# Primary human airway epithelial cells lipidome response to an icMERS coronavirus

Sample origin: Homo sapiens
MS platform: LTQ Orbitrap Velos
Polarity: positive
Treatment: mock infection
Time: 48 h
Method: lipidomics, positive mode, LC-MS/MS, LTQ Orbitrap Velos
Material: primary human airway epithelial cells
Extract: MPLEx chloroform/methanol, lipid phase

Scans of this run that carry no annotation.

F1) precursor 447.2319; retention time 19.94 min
(205.108 10);
(207.116 7);
(209.103 7);
(221.102 37);
(221.790 4);
(223.099 4);
(231.123 5);
(307.157 6);
(309.205 52);
(325.249 6);
(327.206 100);
(333.232 5);
(429.304 21);
(431.182 6)

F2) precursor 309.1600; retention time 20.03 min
(109.115 13);
(149.057 8);
(151.180 13);
(167.100 15);
(181.138 7);
(205.093 54);
(217.071 10);
(231.081 75);
(251.217 22);
(253.113 16);
(267.181 6);
(273.252 23);
(277.279 8);
(291.271 100)

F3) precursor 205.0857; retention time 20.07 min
(121.092 11);
(135.147 18);
(143.112 7);
(147.042 11);
(149.009 100);
(159.167 6);
(163.214 20);
(177.138 32);
(185.184 8);
(187.165 54);
(199.119 15);
(200.120 8);
(201.112 14)

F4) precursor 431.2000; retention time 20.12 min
(117.054 19);
(167.114 22);
(193.109 11);
(207.130 10);
(231.135 10);
(237.101 38);
(307.186 24);
(311.208 15);
(320.964 10);
(327.179 15);
(335.212 13);
(353.205 26);
(385.232 100);
(413.281 34)

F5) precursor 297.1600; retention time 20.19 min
(167.109 5);
(181.111 17);
(193.063 12);
(205.074 8);
(219.073 100);
(219.747 7);
(261.269 9);
(279.229 31)

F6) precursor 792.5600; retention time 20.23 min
(605.775 16);
(606.725 17);
(607.635 100);
(774.633 4);
(775.548 4)

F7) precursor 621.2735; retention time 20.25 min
(377.054 5);
(433.117 9);
(509.149 15);
(565.210 90);
(621.272 100)

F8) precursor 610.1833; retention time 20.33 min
(149.045 20);
(167.055 6);
(221.084 26);
(239.094 19);
(281.051 13);
(285.009 35);
(299.061 24);
(344.976 7);
(355.069 100);
(400.984 13);
(415.036 10);
(418.994 9)

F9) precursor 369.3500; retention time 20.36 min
(247.178 4);
(249.059 6);
(281.153 5);
(291.098 48);
(293.012 4);
(309.255 13);
(313.165 20);
(323.283 7);
(327.115 9);
(333.260 5);
(351.178 100);
(352.267 14)

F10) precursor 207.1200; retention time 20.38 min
(91.056 21);
(109.035 5);
(123.154 6);
(129.005 100);
(149.124 4);
(151.147 6);
(161.179 5);
(165.134 6);
(179.087 6);
(189.144 16)

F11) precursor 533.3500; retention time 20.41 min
(91.055 12);
(105.033 100);
(167.083 10);
(182.184 9);
(191.143 12);
(193.100 73);
(205.101 26);
(209.094 19);
(213.125 18);
(214.129 16);
(293.131 21);
(309.128 12);
(421.180 14);
(485.776 9)

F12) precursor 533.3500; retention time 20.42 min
(193.064 19);
(293.076 7);
(313.257 27);
(413.176 100);
(445.330 8);
(473.399 9);
(475.300 30);
(477.255 14);
(487.366 10);
(489.304 10);
(497.387 11);
(515.429 84);
(516.473 26);
(524.844 10)

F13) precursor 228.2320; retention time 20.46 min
(102.094 12);
(142.122 12);
(151.053 7);
(168.144 30);
(170.122 12);
(175.129 22);
(182.162 19);
(186.126 16);
(193.174 50);
(198.141 12);
(200.105 18);
(210.169 100);
(211.118 54);
(211.793 8)

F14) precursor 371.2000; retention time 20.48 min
(129.075 4);
(189.157 6);
(199.002 8);
(205.090 6);
(227.057 7);
(228.129 5);
(249.185 7);
(301.201 11);
(313.096 8);
(315.124 100);
(325.084 25);
(353.190 20);
(354.281 8)

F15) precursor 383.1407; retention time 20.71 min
(261.215 8);
(263.210 6);
(305.273 9);
(309.281 7);
(323.175 12);
(325.238 8);
(327.149 14);
(337.249 58);
(341.221 9);
(347.361 9);
(355.273 6);
(364.419 26);
(365.280 100);
(366.278 9)

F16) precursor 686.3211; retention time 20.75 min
(255.236 28);
(343.109 5);
(355.015 6);
(357.201 6);
(429.122 19);
(430.128 14);
(431.105 38);
(621.280 4);
(628.294 4);
(668.822 16);
(669.514 100)

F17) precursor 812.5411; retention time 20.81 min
(207.926 79);
(605.597 83);
(627.594 58);
(645.642 6);
(714.623 43);
(725.568 100);
(794.556 4);
(795.642 4)

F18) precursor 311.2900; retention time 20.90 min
(95.085 21);
(109.071 48);
(111.089 16);
(123.087 29);
(137.104 25);
(149.141 15);
(151.126 100);
(165.148 40);
(179.133 22);
(191.167 29);
(219.222 15);
(233.166 43);
(275.306 74);
(293.300 55)

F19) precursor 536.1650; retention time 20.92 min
(149.045 48);
(167.055 17);
(221.084 10);
(223.063 10);
(239.094 6);
(281.051 57);
(299.061 100);
(341.017 8);
(344.976 20);
(359.028 15);
(415.036 43)

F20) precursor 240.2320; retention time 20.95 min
(100.087 45);
(141.091 7);
(164.053 5);
(180.125 7);
(181.180 100);
(222.171 19);
(223.153 7)

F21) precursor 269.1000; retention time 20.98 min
(95.047 6);
(109.095 8);
(111.143 6);
(123.113 11);
(135.078 6);
(137.120 8);
(151.076 6);
(155.087 6);
(163.132 6);
(169.128 12);
(233.197 51);
(237.216 19);
(251.198 100);
(252.081 7)

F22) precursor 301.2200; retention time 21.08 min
(135.080 2);
(140.143 15);
(141.146 2);
(149.059 3);
(188.083 5);
(189.091 13);
(216.114 3);
(217.053 4);
(217.122 48);
(263.732 4);
(301.216 100)

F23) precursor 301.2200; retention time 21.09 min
(140.093 19);
(189.048 14);
(217.129 100);
(231.027 5);
(240.230 6);
(245.163 7);
(264.194 10);
(273.314 5);
(283.207 32);
(284.148 6);
(292.238 5)

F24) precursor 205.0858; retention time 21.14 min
(81.041 7);
(102.065 5);
(135.086 26);
(143.121 7);
(144.163 5);
(145.066 12);
(149.042 100);
(163.187 16);
(187.085 52);
(188.141 9);
(200.148 7)

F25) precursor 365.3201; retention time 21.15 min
(161.162 17);
(175.118 15);
(191.107 16);
(201.173 15);
(203.129 21);
(213.140 26);
(241.171 15);
(253.151 28);
(255.265 26);
(281.212 15);
(283.189 16);
(307.291 19);
(309.303 24);
(347.276 100)

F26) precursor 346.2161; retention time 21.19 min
(131.128 6);
(207.111 93);
(208.017 14);
(233.130 12);
(311.170 100);
(328.344 17);
(329.210 10)

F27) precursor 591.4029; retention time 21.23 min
(471.334 6);
(531.421 4);
(533.317 100);
(573.389 15);
(574.523 30)

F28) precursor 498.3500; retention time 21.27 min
(184.053 15);
(185.061 6);
(186.106 4);
(441.258 12);
(442.296 36);
(443.212 4);
(466.495 4);
(479.475 6);
(480.419 100);
(481.356 11)

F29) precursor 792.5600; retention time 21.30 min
(605.626 10);
(606.703 18);
(607.615 100);
(608.341 5);
(774.562 6);
(775.614 5)

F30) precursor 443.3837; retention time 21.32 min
(202.096 14);
(203.159 19);
(207.104 11);
(220.157 20);
(221.168 24);
(321.203 10);
(323.143 37);
(339.217 14);
(383.336 18);
(385.210 17);
(387.217 13);
(407.358 11);
(425.275 100);
(426.354 25)
